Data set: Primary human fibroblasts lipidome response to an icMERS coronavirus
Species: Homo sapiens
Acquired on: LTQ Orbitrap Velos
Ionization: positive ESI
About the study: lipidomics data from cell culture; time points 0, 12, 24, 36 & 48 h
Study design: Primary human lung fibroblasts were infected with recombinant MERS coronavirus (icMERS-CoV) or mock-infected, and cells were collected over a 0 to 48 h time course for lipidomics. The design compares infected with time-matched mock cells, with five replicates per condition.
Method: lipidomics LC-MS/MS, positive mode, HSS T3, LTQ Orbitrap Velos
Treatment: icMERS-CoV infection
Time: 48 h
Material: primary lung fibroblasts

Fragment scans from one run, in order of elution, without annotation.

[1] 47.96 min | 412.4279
301.1414, 1.00
189.0160, 0.24
171.0058, 0.10
412.4249, 0.07
394.4045, 0.05

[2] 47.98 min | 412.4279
394.4249, 1.00
395.4391, 0.95
301.2945, 0.77
352.3689, 0.23
356.2795, 0.13
313.2884, 0.13
167.2103, 0.11
382.7167, 0.10
354.3035, 0.10
171.0072, 0.09
326.7883, 0.09
281.3110, 0.06
242.2271, 0.06
367.3970, 0.06
349.3865, 0.05
384.8130, 0.05
404.2956, 0.05
123.1303, 0.05

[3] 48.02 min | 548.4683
530.5536, 1.00
531.5811, 0.46
490.5727, 0.16
488.5442, 0.10
493.3836, 0.09
449.6960, 0.08
206.2051, 0.08
540.1414, 0.07
513.5735, 0.07
461.4738, 0.07
516.7112, 0.06
471.4866, 0.05
270.2075, 0.05
237.2787, 0.05
123.0592, 0.05
463.4794, 0.05
171.1208, 0.05
210.1880, 0.05

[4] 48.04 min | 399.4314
299.1726, 1.00
354.4046, 0.69
381.3824, 0.24
255.2043, 0.20
199.1909, 0.13
300.2469, 0.06
382.3103, 0.06
129.0429, 0.04
311.3044, 0.04
341.3185, 0.04
343.3375, 0.04

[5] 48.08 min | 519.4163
501.5998, 1.00
459.4956, 0.13
502.5993, 0.07
473.4856, 0.07
339.1583, 0.06
434.4519, 0.05
285.2996, 0.05
511.0344, 0.05

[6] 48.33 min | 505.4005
487.4977, 1.00
449.2870, 0.60
497.0226, 0.26
447.4900, 0.19
448.3313, 0.13
459.4831, 0.12
488.5211, 0.11
497.6622, 0.11
137.0089, 0.07
489.2419, 0.07
361.2519, 0.05
458.5378, 0.05
451.4247, 0.05
463.7534, 0.05
305.2662, 0.05
239.1161, 0.04
130.1023, 0.04
460.4181, 0.04

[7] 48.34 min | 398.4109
380.3896, 1.00
368.3907, 0.84
360.1643, 0.52
303.3018, 0.39
243.9962, 0.37
290.1087, 0.35
377.9237, 0.35
256.2792, 0.33

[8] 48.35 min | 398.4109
380.4621, 1.00
299.1968, 0.84
381.4617, 0.62
363.4044, 0.18
340.4208, 0.16
199.1399, 0.12
255.2509, 0.12
328.2395, 0.11
327.2470, 0.09
338.4045, 0.08
310.3503, 0.07
316.2476, 0.06
343.1867, 0.06
91.0407, 0.06
390.4778, 0.06
309.2665, 0.06
142.0789, 0.05
211.0579, 0.05

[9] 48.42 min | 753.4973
184.1265, 1.00
694.6651, 0.47
695.7080, 0.44
735.8084, 0.39
655.8544, 0.36
693.6647, 0.19
612.6154, 0.19
706.7507, 0.18
615.0836, 0.15
654.6538, 0.12
448.6852, 0.11
718.5064, 0.11
393.0172, 0.11
637.6227, 0.10
641.7054, 0.10
361.1927, 0.10
647.5403, 0.10
659.8536, 0.10

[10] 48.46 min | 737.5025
184.0736, 1.00
596.4792, 0.18
185.0780, 0.13
552.5044, 0.12
340.3192, 0.11
198.1492, 0.09
658.2982, 0.07
482.8195, 0.07
492.7470, 0.07
130.8430, 0.06
271.7611, 0.05
252.8648, 0.05

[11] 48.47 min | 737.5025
596.5922, 1.00
552.7493, 0.81
184.0862, 0.33
639.6241, 0.15
679.7734, 0.12
595.7742, 0.08
718.7235, 0.07
719.6731, 0.07
720.7214, 0.07
551.6528, 0.06
661.6066, 0.04

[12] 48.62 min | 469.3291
452.3709, 1.00
451.4797, 0.63
329.1658, 0.53
450.5008, 0.27
216.1277, 0.13
411.4084, 0.10
315.2531, 0.10
409.4106, 0.10
330.2684, 0.09
434.5001, 0.08
337.3029, 0.06
413.4409, 0.05
427.4640, 0.05
424.4925, 0.05
433.4503, 0.05
353.4182, 0.05
283.3047, 0.04
184.1312, 0.04

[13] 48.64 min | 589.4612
531.5374, 1.00
571.6223, 0.79
341.3608, 0.26
339.4017, 0.19
327.3793, 0.17
515.7314, 0.16
313.2993, 0.15
529.6346, 0.15
533.5698, 0.13
502.0194, 0.11
233.1346, 0.11
553.7682, 0.10
570.9460, 0.09
490.0568, 0.07
456.6726, 0.07
275.2188, 0.07
291.3467, 0.07
259.3055, 0.06

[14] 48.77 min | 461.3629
289.1115, 1.00
303.1380, 0.79
141.0461, 0.67
155.1058, 0.62
307.1672, 0.37
99.0438, 0.34
85.0586, 0.32
321.2241, 0.31
148.9469, 0.10
113.0383, 0.08

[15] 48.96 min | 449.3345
431.4753, 1.00
291.1917, 0.79
141.1525, 0.71
290.1795, 0.56
142.0879, 0.43
289.2357, 0.32
309.2761, 0.21
85.1103, 0.18
308.2675, 0.15
99.0841, 0.14
123.0662, 0.11
430.4778, 0.09
404.4203, 0.08
151.1549, 0.07
137.1242, 0.06
293.2367, 0.06
307.3594, 0.06
109.0720, 0.06

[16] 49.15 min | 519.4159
502.5638, 1.00
500.6772, 0.99
474.5068, 0.85
357.3580, 0.75
356.3317, 0.73
328.3731, 0.57
265.1923, 0.50
262.2996, 0.43
263.2975, 0.40
330.3884, 0.39
461.3792, 0.30
432.4048, 0.27
281.1055, 0.27
235.1903, 0.26
445.5023, 0.25
251.1668, 0.25
477.5435, 0.25
464.3950, 0.24

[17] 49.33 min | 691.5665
184.0737, 1.00
185.0773, 0.27
186.0780, 0.11

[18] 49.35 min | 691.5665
183.9869, 1.00
184.9890, 0.28
673.6123, 0.19
185.9790, 0.14

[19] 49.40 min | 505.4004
487.5720, 1.00
488.4885, 0.16
447.4775, 0.15
459.3152, 0.10
497.2197, 0.09
469.6811, 0.08
391.4622, 0.07
136.9281, 0.07
351.4200, 0.07
478.5146, 0.06
460.3206, 0.06
435.4862, 0.05
130.1272, 0.05
239.2100, 0.05
337.4055, 0.05
400.7558, 0.05
427.3556, 0.05
235.2086, 0.04

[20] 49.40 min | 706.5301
184.0737, 1.00
185.0772, 0.23
186.0779, 0.11

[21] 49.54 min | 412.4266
301.1463, 1.00
395.4612, 0.81
300.3760, 0.61
354.4055, 0.11
367.2127, 0.10
377.4269, 0.09
123.1440, 0.09
243.0886, 0.08
165.1237, 0.07
171.0523, 0.07
369.4407, 0.07
378.4206, 0.07
233.2063, 0.07
234.9496, 0.07
393.4357, 0.07
125.1535, 0.06
203.1747, 0.06
192.1521, 0.06

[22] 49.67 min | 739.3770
184.0737, 1.00
641.4410, 0.80
329.1732, 0.11
185.0771, 0.10
301.1409, 0.04

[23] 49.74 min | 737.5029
639.5441, 1.00
552.6613, 0.26
679.5018, 0.16
183.9817, 0.04

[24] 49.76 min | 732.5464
183.9819, 1.00
184.9658, 0.21
578.5814, 0.10
185.9772, 0.10

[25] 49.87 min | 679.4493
606.3799, 1.00
550.3172, 0.85
662.4426, 0.43
184.0738, 0.30
549.3132, 0.21
494.2545, 0.15
605.3761, 0.12
496.2697, 0.08
552.3328, 0.08
185.0776, 0.08
493.2508, 0.07

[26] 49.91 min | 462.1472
360.0294, 1.00
342.0186, 0.98
430.0906, 0.34
341.0183, 0.31
359.0287, 0.30
149.0451, 0.27
150.0441, 0.08
147.0662, 0.06
225.0428, 0.04

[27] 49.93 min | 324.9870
289.3038, 1.00
306.3497, 0.44
265.2081, 0.40
279.3010, 0.31
126.9765, 0.31
252.3003, 0.27
143.1354, 0.27
283.2570, 0.27
253.2987, 0.23
179.1523, 0.21
211.1766, 0.19
284.0942, 0.18
269.1840, 0.16
157.2028, 0.14
203.1461, 0.14
186.0245, 0.13
132.9975, 0.10
191.0363, 0.10

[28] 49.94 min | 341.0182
341.0185, 1.00
324.9872, 0.44
326.9662, 0.02

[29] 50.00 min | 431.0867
343.0574, 1.00
342.0823, 0.37
361.0601, 0.31
341.0910, 0.24
360.0911, 0.09
359.1036, 0.07

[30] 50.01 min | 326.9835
326.9852, 1.00
310.9624, 0.01
